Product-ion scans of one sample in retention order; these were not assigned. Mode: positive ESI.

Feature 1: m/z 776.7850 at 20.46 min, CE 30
{"ions": [[102.1274, 1000], [89.0595, 76], [88.1123, 71], [86.8471, 63]]}

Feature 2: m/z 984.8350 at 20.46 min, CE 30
{"ions": [[578.5529, 88], [577.5557, 1000], [548.3810, 86], [310.3096, 618]]}

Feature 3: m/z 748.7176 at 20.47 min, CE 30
{"ions": [[696.5555, 773], [377.1808, 788], [294.1903, 632], [276.0821, 627], [210.1463, 716], [88.1122, 1000]]}

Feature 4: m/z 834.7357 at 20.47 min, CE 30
{"ions": [[231.2128, 836], [117.1190, 645], [116.5866, 768], [89.0602, 1000]]}

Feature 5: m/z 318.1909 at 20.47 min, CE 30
{"ions": [[237.4272, 829], [199.1452, 921], [125.5976, 793], [112.6540, 1000], [80.3222, 876], [75.4289, 943], [72.8317, 975], [62.6641, 935], [52.5918, 831], [50.6869, 938]]}

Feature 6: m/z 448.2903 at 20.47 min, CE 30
{"ions": [[157.2266, 68], [153.4661, 74], [102.1275, 121], [89.9128, 83], [88.1120, 1000], [67.3746, 67]]}

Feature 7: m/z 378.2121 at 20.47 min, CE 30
{"ions": [[351.4616, 388], [306.5223, 394], [88.1117, 1000], [74.8242, 375]]}

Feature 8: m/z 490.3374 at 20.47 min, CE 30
{"ions": [[347.4330, 112], [172.6747, 124], [141.0315, 110], [102.1273, 164], [88.1116, 1000], [77.7390, 107], [75.7144, 108], [74.8692, 103]]}

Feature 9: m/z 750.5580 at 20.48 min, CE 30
{"ions": [[88.1119, 1000]]}

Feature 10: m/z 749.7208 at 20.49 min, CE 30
{"ions": [[139.9658, 61], [88.1119, 1000]]}

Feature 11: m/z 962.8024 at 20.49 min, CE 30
{"ions": [[576.5372, 950], [506.1133, 968], [446.6529, 1000], [141.7533, 835], [119.6036, 836]]}

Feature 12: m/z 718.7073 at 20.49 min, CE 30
{"ions": [[184.0696, 529], [89.0601, 618], [88.1117, 1000], [84.3452, 636], [77.1495, 540]]}

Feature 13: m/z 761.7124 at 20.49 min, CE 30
{"ions": [[465.0370, 564], [402.7182, 519], [133.0863, 1000], [122.9682, 522], [88.1120, 777]]}

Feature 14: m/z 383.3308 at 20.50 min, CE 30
{"ions": [[383.3313, 1000], [88.1122, 284], [83.0197, 169], [59.0422, 175], [50.8969, 133], [50.0460, 134]]}

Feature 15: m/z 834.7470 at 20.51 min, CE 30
{"ions": [[602.5237, 547], [575.4940, 834], [574.4954, 804], [573.4899, 476], [563.4958, 987], [562.4927, 968], [561.4927, 492], [537.4776, 864], [535.4727, 1000], [534.4677, 459], [457.1117, 332], [209.2264, 346], [123.1173, 458], [109.1008, 347], [95.0855, 919], [89.0586, 438]]}

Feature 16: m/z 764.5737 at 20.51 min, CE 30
{"ions": [[102.1274, 1000], [88.1119, 178]]}

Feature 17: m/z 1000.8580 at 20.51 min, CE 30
{"ions": [[593.5785, 673], [592.5744, 1000], [591.5717, 330], [563.6854, 91], [507.1488, 86], [446.8576, 91], [312.3169, 122], [311.3132, 586], [310.3101, 736], [258.1209, 84], [250.2089, 72], [123.9987, 94]]}

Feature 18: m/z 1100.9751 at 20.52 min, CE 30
{"ions": [[1082.2864, 243], [857.5778, 207], [592.5729, 996], [591.5747, 1000], [310.3115, 477], [250.8738, 190]]}

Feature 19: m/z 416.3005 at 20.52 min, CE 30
{"ions": [[372.3853, 205], [102.1276, 395], [88.1119, 1000], [81.9666, 196]]}

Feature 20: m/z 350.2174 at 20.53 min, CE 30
{"ions": [[288.9555, 946], [155.2716, 958], [122.8491, 856], [95.9931, 1000], [93.1530, 849]]}

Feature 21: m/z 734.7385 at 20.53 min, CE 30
{"ions": [[509.1679, 1000], [348.3045, 958], [128.1308, 994], [116.9887, 960]]}

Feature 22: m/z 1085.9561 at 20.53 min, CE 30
{"ions": [[591.5679, 1000], [310.3114, 544], [207.2169, 136]]}

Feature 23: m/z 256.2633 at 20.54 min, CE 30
{"ions": [[256.2629, 1000], [194.0087, 164], [120.9590, 85], [62.9454, 78]]}

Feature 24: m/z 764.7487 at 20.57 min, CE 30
{"ions": [[102.1275, 1000], [88.1119, 98]]}

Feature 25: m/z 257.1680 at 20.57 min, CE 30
{"ions": [[257.1673, 1000], [175.0907, 107], [109.9617, 117]]}

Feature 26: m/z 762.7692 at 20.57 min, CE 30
{"ions": [[383.7583, 432], [185.6898, 414], [88.1119, 1000]]}

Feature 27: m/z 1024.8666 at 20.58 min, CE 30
{"ions": [[917.4012, 344], [680.9970, 301], [617.5839, 1000], [310.3097, 709]]}

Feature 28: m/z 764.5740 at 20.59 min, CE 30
{"ions": [[310.7942, 42], [153.1477, 39], [103.1313, 77], [102.1274, 1000], [88.1119, 44], [85.9924, 46]]}

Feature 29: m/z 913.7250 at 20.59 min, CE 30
{"ions": [[913.7232, 1000], [857.2147, 40], [645.4848, 52], [631.4689, 43], [613.2917, 34], [611.5076, 83], [589.5182, 38], [413.8070, 38], [170.0731, 31]]}

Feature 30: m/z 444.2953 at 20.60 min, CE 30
{"ions": [[396.4010, 184], [360.1444, 168], [102.1277, 355], [88.1117, 1000]]}

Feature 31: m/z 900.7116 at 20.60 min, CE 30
{"ions": [[900.7137, 1000], [883.7748, 135], [632.4658, 133], [252.8485, 168]]}

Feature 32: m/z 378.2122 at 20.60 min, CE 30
{"ions": [[226.9999, 463], [100.2801, 499], [88.1119, 1000], [62.9573, 495]]}

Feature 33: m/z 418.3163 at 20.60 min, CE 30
{"ions": [[293.2538, 140], [133.0142, 108], [102.1276, 250], [88.1119, 1000]]}

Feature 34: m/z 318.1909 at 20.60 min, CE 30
{"ions": [[264.8783, 1000], [226.1831, 753], [149.1650, 884], [102.0680, 800], [56.0493, 826]]}

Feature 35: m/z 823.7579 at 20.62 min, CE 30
{"ions": [[564.4986, 498], [563.4971, 991], [562.4962, 675], [555.4405, 1000], [533.4578, 790], [500.0246, 455], [278.7525, 556], [176.1954, 450], [123.1173, 456], [95.0851, 839], [89.9782, 434]]}

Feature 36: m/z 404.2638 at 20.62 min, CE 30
{"ions": [[372.6201, 106], [148.2622, 106], [114.2693, 113], [102.1277, 181], [90.7014, 132], [88.1119, 1000], [84.2454, 121], [73.2412, 121], [53.6635, 127]]}

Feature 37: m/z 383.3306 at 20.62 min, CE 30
{"ions": [[383.3311, 1000], [247.2436, 182], [118.9780, 134], [101.8876, 141]]}

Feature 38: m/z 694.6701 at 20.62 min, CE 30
{"ions": [[579.4868, 1000], [262.2880, 883], [217.1028, 705], [188.8735, 790]]}

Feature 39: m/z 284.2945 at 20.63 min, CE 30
{"ions": [[284.2950, 1000], [195.6480, 126], [132.6904, 124], [110.6046, 120], [91.3110, 130], [79.5377, 156], [73.0748, 143], [51.8211, 124]]}

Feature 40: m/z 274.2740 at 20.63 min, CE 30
{"ions": [[274.2735, 1000], [239.1285, 137], [114.5123, 127], [101.3879, 125], [95.8018, 103], [77.8020, 109], [53.2493, 126]]}

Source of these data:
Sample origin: Caenorhabditis elegans
Instrument: Thermo Orbitrap ID-X Tribrid
Study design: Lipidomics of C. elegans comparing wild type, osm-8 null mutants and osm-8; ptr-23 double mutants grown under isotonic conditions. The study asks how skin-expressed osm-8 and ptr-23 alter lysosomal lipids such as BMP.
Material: whole worms (day 1 adults)
Genotype: osm-8(dr170) mutant
Medium: NGM plates with OP50, 51 mM NaCl
Time: day 1 adult
Method: positive mode lipidomics, C18
Data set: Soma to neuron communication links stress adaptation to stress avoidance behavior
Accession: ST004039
